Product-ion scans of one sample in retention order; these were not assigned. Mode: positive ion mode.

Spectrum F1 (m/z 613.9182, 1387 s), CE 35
strong (>30%): 355.1217 484.1415 485.1562
medium (5-30%): 356.2900 466.0933 595.1998 596.3273

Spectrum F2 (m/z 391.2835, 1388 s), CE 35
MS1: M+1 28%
strong (>30%): 148.9710 149.9932 278.9940
medium (5-30%): 166.9281 260.8204 275.9730 280.1966 333.1142 346.0820 374.2258 375.3048
weak (<5%): 168.1155 262.9821 347.3541

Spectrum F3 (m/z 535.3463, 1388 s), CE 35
strong (>30%): 281.1033 519.2719
medium (5-30%): 267.1416 298.7927

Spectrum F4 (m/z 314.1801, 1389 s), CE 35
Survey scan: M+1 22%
strong (>30%): 107.0096 268.9495 296.2999
medium (5-30%): 132.0990 225.1814 267.8333 272.8397 278.9322 295.1970 297.1802 300.2547
weak (<5%): 270.3298

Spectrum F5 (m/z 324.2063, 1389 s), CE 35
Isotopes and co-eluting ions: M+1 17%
strong (>30%): 268.1198

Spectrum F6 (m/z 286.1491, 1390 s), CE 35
strong (>30%): 268.1286 268.9975
medium (5-30%): 107.0046 124.0019 153.8674 185.1113 197.2025 240.1094 244.1068 244.9349 250.1264 270.1755 271.1177
weak (<5%): 227.1183

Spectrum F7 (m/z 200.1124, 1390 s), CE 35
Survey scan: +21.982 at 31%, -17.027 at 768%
strong (>30%): 158.9663 181.8657 183.0146
medium (5-30%): 96.0659 98.0536 112.0367 151.9810 154.0429 157.9014 163.9588 170.0092 172.0239
weak (<5%): 83.0355 128.0755

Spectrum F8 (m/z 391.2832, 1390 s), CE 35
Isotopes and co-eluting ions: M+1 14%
strong (>30%): 148.9863 150.0880
medium (5-30%): 166.9893 168.0410 261.2573 262.0227 278.9723 280.0306 345.8875 347.9813 374.2453
weak (<5%): 263.2200 301.9897 331.9147

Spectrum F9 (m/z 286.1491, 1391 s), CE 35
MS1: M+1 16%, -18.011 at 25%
strong (>30%): 123.9956 269.0752
medium (5-30%): 106.9459 147.0207 171.2188 175.0276 197.1140 198.2487 240.1908 241.0323 243.2974 258.0800 270.0775 271.0250

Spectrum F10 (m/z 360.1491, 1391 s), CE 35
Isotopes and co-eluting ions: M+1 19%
strong (>30%): 324.7246 342.7359
medium (5-30%): 133.8924 150.0360 177.9868 180.1685 197.0781 198.0357 255.0514 263.0969 300.9851 306.9266 313.7251 325.3381

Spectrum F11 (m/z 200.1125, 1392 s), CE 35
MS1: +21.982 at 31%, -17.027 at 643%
strong (>30%): 182.0225 183.0512
medium (5-30%): 95.0176 96.8590 98.1281 107.9795 122.0418 127.9806 152.0027 154.1005 164.0765 172.1418
weak (<5%): 68.9128 93.8634

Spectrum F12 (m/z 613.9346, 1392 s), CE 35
strong (>30%): 355.0952 484.1711 595.1704
medium (5-30%): 466.2125 485.1360 596.2591
weak (<5%): 356.1833

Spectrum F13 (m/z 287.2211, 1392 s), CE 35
strong (>30%): 186.9563 203.0211 225.0020 259.0506 269.2544 270.0388
medium (5-30%): 124.0152 124.8981 149.1848 174.9191 189.0380 223.1024 242.1170 243.2357

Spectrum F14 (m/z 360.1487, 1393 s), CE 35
strong (>30%): 324.9917 341.3728 342.9492
medium (5-30%): 178.1207 180.0534 198.0474 223.9768 276.9138 297.3052 314.1601 324.2940 330.0999 340.0784 342.0896

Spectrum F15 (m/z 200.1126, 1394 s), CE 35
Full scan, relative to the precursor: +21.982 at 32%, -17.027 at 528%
strong (>30%): 182.2334 182.9478
medium (5-30%): 97.9641 122.0076 154.0352 155.9766 158.8981
weak (<5%): 111.0775 126.0567 152.0659 171.9074

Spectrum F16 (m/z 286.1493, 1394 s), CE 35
strong (>30%): 268.2766 269.0616
medium (5-30%): 107.0617 124.0198 155.0640 156.0179 169.0779 172.1291 225.0508 227.0862 240.1331 258.1069 267.1812 271.0757

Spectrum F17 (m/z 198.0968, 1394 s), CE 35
strong (>30%): 69.0410 81.0088 82.9563 92.9994 94.9517 96.9616 106.9664 121.0313 180.0155
medium (5-30%): 85.9842 100.0314 110.9943 114.0666 162.9597

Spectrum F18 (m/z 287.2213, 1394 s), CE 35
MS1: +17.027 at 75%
strong (>30%): 225.0329 268.2107 269.1594 270.1048
medium (5-30%): 124.8978 160.8763 175.0294 186.8223 203.0017 243.0386 245.2253 256.9193 259.1860 270.9557

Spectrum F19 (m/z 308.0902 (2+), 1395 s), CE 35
strong (>30%): 179.0258
medium (5-30%): 129.9567 161.9906 233.0775 290.1723 298.7744 355.1587
weak (<5%): 270.2580 484.1470

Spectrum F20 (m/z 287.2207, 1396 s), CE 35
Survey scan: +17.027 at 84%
strong (>30%): 123.0721 125.0987 149.1177 174.9182 186.9216 203.1238 222.9990 224.9966 227.2053 241.0325 245.1202 270.1887
medium (5-30%): 242.1201 271.2291

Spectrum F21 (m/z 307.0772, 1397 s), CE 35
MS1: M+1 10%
strong (>30%): 178.9786
medium (5-30%): 129.9573 161.9329 233.0266 290.0227 299.2160
weak (<5%): 276.0095

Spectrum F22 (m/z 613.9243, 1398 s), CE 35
strong (>30%): 355.1391 484.1179
medium (5-30%): 356.0617 466.1853 485.2133 538.7099 595.1126 596.4197

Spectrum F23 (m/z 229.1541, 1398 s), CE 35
strong (>30%): 141.9892
medium (5-30%): 69.9166 124.0016 170.0876 210.9709
weak (<5%): 113.9976 126.0549 129.0317 147.0119

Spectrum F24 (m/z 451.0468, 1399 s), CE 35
strong (>30%): 181.9805 182.9383 353.1975 358.8163 361.3819 373.1166 391.0727 407.0268 432.8107
medium (5-30%): 151.0371 246.1369 289.1136 308.2189 349.1573

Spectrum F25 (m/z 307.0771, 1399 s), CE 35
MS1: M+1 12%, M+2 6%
strong (>30%): 179.0282
medium (5-30%): 129.9984 162.0014 233.0758 290.0309 299.1753
weak (<5%): 275.9990

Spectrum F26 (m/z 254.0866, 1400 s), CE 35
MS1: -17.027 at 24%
strong (>30%): 219.0360 236.0877 236.8129
medium (5-30%): 206.0135 208.0160 209.9679

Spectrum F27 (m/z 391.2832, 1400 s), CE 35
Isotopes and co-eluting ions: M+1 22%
strong (>30%): 148.9938 150.0429
medium (5-30%): 166.9517 168.1125 260.8455 279.0321 280.0233 333.0230 346.2844 347.2903 348.3879 374.0854 382.7725

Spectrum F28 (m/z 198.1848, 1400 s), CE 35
strong (>30%): 68.8987 80.9472 82.9582 93.0290 95.0275 96.9973 106.9595 111.0739 120.9368 180.0069 181.0097
medium (5-30%): 78.9499 114.0369 163.0001

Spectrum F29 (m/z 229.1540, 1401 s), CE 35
strong (>30%): 141.9878
medium (5-30%): 69.9899 124.0569 146.8641 170.0775 211.0163
weak (<5%): 128.9260

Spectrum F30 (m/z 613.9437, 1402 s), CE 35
strong (>30%): 355.0832 484.0923 595.1367
medium (5-30%): 356.1986 485.2197 596.1890

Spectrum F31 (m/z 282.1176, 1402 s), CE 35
strong (>30%): 150.0258 199.9612 264.0087 266.0594
medium (5-30%): 152.0764 170.0873 173.9065 184.0900 193.2233 201.1833 222.2328 237.2752 246.1925 266.8716

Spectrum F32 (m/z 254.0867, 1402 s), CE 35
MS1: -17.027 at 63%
strong (>30%): 219.0017 236.1827 236.8159
medium (5-30%): 205.9264 208.1717 210.1115 213.0548 218.0012
weak (<5%): 194.0018 234.9587

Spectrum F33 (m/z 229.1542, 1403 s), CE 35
strong (>30%): 142.0442
medium (5-30%): 123.9724 146.8965 169.9476 211.0376

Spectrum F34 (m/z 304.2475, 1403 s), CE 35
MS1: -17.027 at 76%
strong (>30%): 286.1478 287.0286
medium (5-30%): 172.0029 198.7886 244.9164 258.0612 260.2155 262.9895 268.1603
weak (<5%): 176.0092 224.8312 228.2014 255.0628 280.8480

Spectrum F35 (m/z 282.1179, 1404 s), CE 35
strong (>30%): 150.0933 173.9780 199.9688 236.1882 264.1602 266.1288 273.0386
medium (5-30%): 96.9404 205.2559 211.0486 234.1209 246.9209 254.2647 265.0587

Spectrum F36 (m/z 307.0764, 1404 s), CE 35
strong (>30%): 130.0063
medium (5-30%): 164.0412 176.0499 261.0761 289.0524

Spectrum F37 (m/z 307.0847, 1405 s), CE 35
strong (>30%): 130.0364
medium (5-30%): 164.1201 176.0485 231.0260 261.1828 270.2614 289.1944

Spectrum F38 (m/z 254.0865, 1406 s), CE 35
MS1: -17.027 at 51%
strong (>30%): 218.8726 235.9971 236.9138
medium (5-30%): 193.9567 208.1628 209.9247
weak (<5%): 206.1380

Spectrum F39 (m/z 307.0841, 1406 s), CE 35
strong (>30%): 129.9218
medium (5-30%): 164.1505 176.0492 261.0017 289.1713
weak (<5%): 299.2366

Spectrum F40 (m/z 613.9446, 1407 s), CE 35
strong (>30%): 355.0837 484.1577 595.2186
medium (5-30%): 351.1984 356.1379 466.1002 483.5489 485.2453 596.1402
weak (<5%): 245.2577 369.0206 382.3004 482.3650

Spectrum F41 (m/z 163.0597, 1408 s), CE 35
strong (>30%): 107.0468 116.9822 134.9548 144.9727
medium (5-30%): 88.9948 102.9140 121.0751 127.0181
weak (<5%): 118.9631

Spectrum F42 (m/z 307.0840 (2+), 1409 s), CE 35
strong (>30%): 129.9977 242.7334 269.5964 275.6088 298.5239 355.1158 484.0827
medium (5-30%): 164.0297 176.0937 260.9246 289.1263 381.0504 409.1357 538.2693

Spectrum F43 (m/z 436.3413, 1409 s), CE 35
strong (>30%): 390.9430
medium (5-30%): 418.1509

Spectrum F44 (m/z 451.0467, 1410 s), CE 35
strong (>30%): 275.3068 390.9544 433.0277
medium (5-30%): 244.8181 270.9974 301.2023 319.3083 333.1113 335.1445 359.0952 376.2799 379.0531 406.2467 407.0296

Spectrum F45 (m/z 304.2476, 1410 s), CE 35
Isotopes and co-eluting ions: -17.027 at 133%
strong (>30%): 286.0883 286.8347
medium (5-30%): 142.0453 198.8374 240.9167 257.1924 258.0321 262.8965
weak (<5%): 206.1357 295.1388

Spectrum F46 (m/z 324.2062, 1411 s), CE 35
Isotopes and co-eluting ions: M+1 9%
strong (>30%): 268.1569

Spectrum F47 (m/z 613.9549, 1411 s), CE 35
strong (>30%): 355.0606 484.1711 485.2546
medium (5-30%): 356.1116 451.1812 466.0112 595.2556 596.3675
weak (<5%): 271.2288

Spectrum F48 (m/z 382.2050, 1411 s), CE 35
strong (>30%): 131.8733 235.0740 253.2162 338.2523 346.0746 364.0985
medium (5-30%): 149.1343 278.9946 292.2705 307.0681 320.1026 323.3017 336.2176 346.9516

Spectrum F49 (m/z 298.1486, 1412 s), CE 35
strong (>30%): 100.9922 263.0184 280.2389 282.0838
medium (5-30%): 119.0678 214.9135 245.0490 252.2644 253.1410 257.0898 270.2347 279.3440 281.1139 289.0836

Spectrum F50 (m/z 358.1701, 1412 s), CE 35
strong (>30%): 151.0300 196.0538 340.3797
medium (5-30%): 148.1066 178.0830 272.2528 295.0803 313.1432
weak (<5%): 340.9983

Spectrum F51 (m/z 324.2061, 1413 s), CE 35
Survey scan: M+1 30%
strong (>30%): 268.1232

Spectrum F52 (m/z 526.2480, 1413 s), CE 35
strong (>30%): 328.9544 508.0098 509.1848 512.0797
medium (5-30%): 242.9447 300.3749 304.9539 363.0145 363.8201 365.2219 378.2558 414.8561 467.1470 510.0735

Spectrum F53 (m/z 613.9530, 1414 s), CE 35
strong (>30%): 355.1796 484.1520 485.1823
medium (5-30%): 289.1557 351.1851 356.0939 451.2174 595.1177 596.2812
weak (<5%): 245.1089

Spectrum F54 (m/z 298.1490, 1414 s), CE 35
strong (>30%): 100.9275 262.2940 262.9985 280.0265 281.0214
medium (5-30%): 119.0212 135.9882 215.0267 239.0139 244.9651 252.1225 253.1156 282.1169 283.8438

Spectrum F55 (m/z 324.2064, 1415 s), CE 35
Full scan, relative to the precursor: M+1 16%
strong (>30%): 268.1664

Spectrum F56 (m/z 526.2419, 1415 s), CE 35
strong (>30%): 170.9030 274.9124 348.1565 364.1665 406.1874 480.1359 490.3640 508.2736
medium (5-30%): 292.0968 306.2980 376.0730 433.9745 463.5121 465.9974

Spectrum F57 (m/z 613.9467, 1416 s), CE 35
strong (>30%): 355.0579 451.1090 484.2268
medium (5-30%): 271.1240 289.1666 290.1114 356.2373 369.0663 452.1450 466.1584 485.2318 595.2039 596.4240

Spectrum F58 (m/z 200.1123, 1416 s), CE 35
strong (>30%): 158.9084 182.0856 182.9642
medium (5-30%): 83.9340 96.0182 106.9371 108.0987 112.1069 126.0329 128.0110 152.0276 154.0230 157.8963 171.9558

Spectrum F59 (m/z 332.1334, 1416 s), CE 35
strong (>30%): 314.1306
medium (5-30%): 151.9383 170.0428

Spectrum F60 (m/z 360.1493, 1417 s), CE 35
strong (>30%): 254.1620 316.0568 324.1564 324.9904 343.0306
medium (5-30%): 106.0170 180.0597 198.0968 230.8973 238.9594 269.9437 288.9718 322.3441 350.9887

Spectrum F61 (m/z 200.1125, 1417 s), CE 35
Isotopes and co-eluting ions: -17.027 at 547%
strong (>30%): 158.8406 182.0243 183.0164
medium (5-30%): 98.0817 121.9884 129.1193 130.1534 135.9634 139.8947 152.1902 153.8974 164.0449 172.1144 190.9664

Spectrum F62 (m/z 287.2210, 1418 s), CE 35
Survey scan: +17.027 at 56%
strong (>30%): 124.9131 203.0437 224.9369 269.1861
medium (5-30%): 124.1295 151.0780 175.0147 201.9865 223.0180 227.0975 241.2273 243.0214 245.7680 259.0640

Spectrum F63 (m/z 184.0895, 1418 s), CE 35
strong (>30%): 148.0313 165.9737
medium (5-30%): 85.9636 123.9311 125.0821 138.1313 140.0066 141.8901 143.0187 156.0966 167.0741 175.1241

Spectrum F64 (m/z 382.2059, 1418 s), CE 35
strong (>30%): 132.0715 219.8835 235.0652 337.1112 364.0504
medium (5-30%): 155.9978 167.1060 252.2795 253.0828 293.8921 336.1365 338.0589 346.4180 365.0177

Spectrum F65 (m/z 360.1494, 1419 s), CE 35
strong (>30%): 324.9521 341.3824 342.1485 342.9393
medium (5-30%): 163.0737 197.7679 270.0579 279.0599 288.2137 289.0353 314.7714 315.7140 324.2561 351.2552

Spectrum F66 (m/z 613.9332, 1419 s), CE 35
strong (>30%): 355.1306 484.2117
medium (5-30%): 271.1434 356.0983 451.1927 466.1591 485.2396 595.2946 596.2985
weak (<5%): 289.1171

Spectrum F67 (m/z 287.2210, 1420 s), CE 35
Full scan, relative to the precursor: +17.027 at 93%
strong (>30%): 175.0273 203.0662 222.9933 225.0087 269.2758 270.9918 277.9294
medium (5-30%): 124.9151 161.1180 213.1595 227.1305 259.0771 270.1445 278.7447

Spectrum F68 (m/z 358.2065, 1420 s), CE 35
strong (>30%): 150.9921 340.3524
medium (5-30%): 109.9891 178.0965 196.1037 272.1282 294.9070 312.2738 312.9385 314.2410
weak (<5%): 133.0884 286.2257

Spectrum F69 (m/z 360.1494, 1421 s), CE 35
strong (>30%): 341.3974 342.2282
medium (5-30%): 150.9732 153.0998 198.0900 288.9266 297.2197 306.7610 316.1067 325.3281 343.0020 350.8120
weak (<5%): 277.0250

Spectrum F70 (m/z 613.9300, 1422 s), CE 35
strong (>30%): 355.1862 484.0854
medium (5-30%): 356.1429 485.1544 595.1888 596.2875
weak (<5%): 451.0685

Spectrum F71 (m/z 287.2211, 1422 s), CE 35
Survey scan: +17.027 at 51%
strong (>30%): 125.0197 203.0047 224.9982 269.1758
medium (5-30%): 110.9910 135.0433 174.9272 241.0696 243.1085 245.9985 257.1570 259.2359 270.1281 272.2141

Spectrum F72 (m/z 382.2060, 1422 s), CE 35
strong (>30%): 131.9557 220.0770 235.0426 253.0431 364.0670
medium (5-30%): 277.9980 289.2526 305.8325 306.9805 321.8955 323.0365 335.9471 338.0604 365.2260

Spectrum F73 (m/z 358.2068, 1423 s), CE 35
strong (>30%): 151.0865
medium (5-30%): 110.0163 178.0374 196.0481 272.1086 312.8473 314.2340

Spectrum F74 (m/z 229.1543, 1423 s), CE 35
strong (>30%): 141.9983
medium (5-30%): 69.9159 124.0319 170.0177 210.9929
weak (<5%): 114.0482

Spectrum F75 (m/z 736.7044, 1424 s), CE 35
strong (>30%): 507.9669 544.1389 606.3209 638.1369

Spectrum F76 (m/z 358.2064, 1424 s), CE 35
strong (>30%): 150.9849 196.1452 340.2792
medium (5-30%): 110.0104 178.1074 272.1431 312.9731 314.3079

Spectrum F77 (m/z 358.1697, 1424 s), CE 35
strong (>30%): 151.0583 196.1663
medium (5-30%): 109.9754 178.1040 272.0638 312.7773 314.2573

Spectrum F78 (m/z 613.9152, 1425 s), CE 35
strong (>30%): 355.1249 484.1413
medium (5-30%): 356.2037 466.1719 485.2359 595.2089

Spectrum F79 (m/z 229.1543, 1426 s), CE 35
strong (>30%): 141.9943
medium (5-30%): 69.9207 124.0429 169.9988 211.0007

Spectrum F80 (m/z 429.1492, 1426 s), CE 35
strong (>30%): 267.0667
medium (5-30%): 150.0300 411.1040

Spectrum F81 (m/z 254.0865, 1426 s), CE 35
strong (>30%): 218.9394 236.0160 236.8257
medium (5-30%): 194.0123 195.0779 208.0962 209.2524 209.9766 212.9203 218.0501

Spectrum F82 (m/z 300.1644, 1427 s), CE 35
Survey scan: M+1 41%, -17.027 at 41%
strong (>30%): 202.1257 282.1340 283.1690 286.0865
medium (5-30%): 120.9579 138.0350 199.0335 254.0681 255.1693 272.2334 291.8144
weak (<5%): 114.0528 137.0097 284.0251

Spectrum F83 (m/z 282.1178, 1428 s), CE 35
strong (>30%): 169.8529 199.8893 263.7052 264.8724 266.0276
medium (5-30%): 150.0611 160.8399 173.9780 180.1247 182.9523 220.8747 235.9974 237.0328 245.7758

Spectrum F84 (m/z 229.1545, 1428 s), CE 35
strong (>30%): 141.9805
medium (5-30%): 69.9529 124.0252 169.9737 211.0833
weak (<5%): 114.0301

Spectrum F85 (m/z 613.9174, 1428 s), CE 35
strong (>30%): 355.1031 484.0954
medium (5-30%): 356.1595 485.1783 595.1658 596.2256
weak (<5%): 466.0302

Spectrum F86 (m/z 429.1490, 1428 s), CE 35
strong (>30%): 267.0966
medium (5-30%): 150.0475 411.1559

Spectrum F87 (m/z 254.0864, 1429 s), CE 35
strong (>30%): 218.8497 236.1301 236.8388
medium (5-30%): 146.0691 194.1310 206.1191 208.1838 209.0538 210.0623 213.0581
weak (<5%): 226.1112

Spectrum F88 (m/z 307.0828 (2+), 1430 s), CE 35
strong (>30%): 129.9725 269.6151 275.6451 298.5672 355.1474 484.1337
medium (5-30%): 164.0989 176.0932 242.6204 288.8864 409.1998 538.1739
weak (<5%): 356.1641 381.0863

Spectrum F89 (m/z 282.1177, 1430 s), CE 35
strong (>30%): 199.7800 236.1561 263.8711 264.9135 267.2363
medium (5-30%): 150.1034 193.0586 204.9974 210.1251 237.0057 254.2980 266.0502 268.2327 273.2633

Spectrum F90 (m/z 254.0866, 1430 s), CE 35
strong (>30%): 219.0835 236.0939 236.9514
medium (5-30%): 151.0419 205.9790 208.1297 210.0578 235.2145

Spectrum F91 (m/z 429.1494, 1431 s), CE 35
strong (>30%): 267.1286
medium (5-30%): 150.0030 411.1012

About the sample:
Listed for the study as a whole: Petroselinum crispum, blank sample
Acquired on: LTQ-FT (Thermo Fisher Scientific)
Sample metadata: cultivar: Paramount; treatment: greenhouse grown; tissue: shoot; organism: Petroselinum crispum
Dataset: LC-MS analysis of parsley
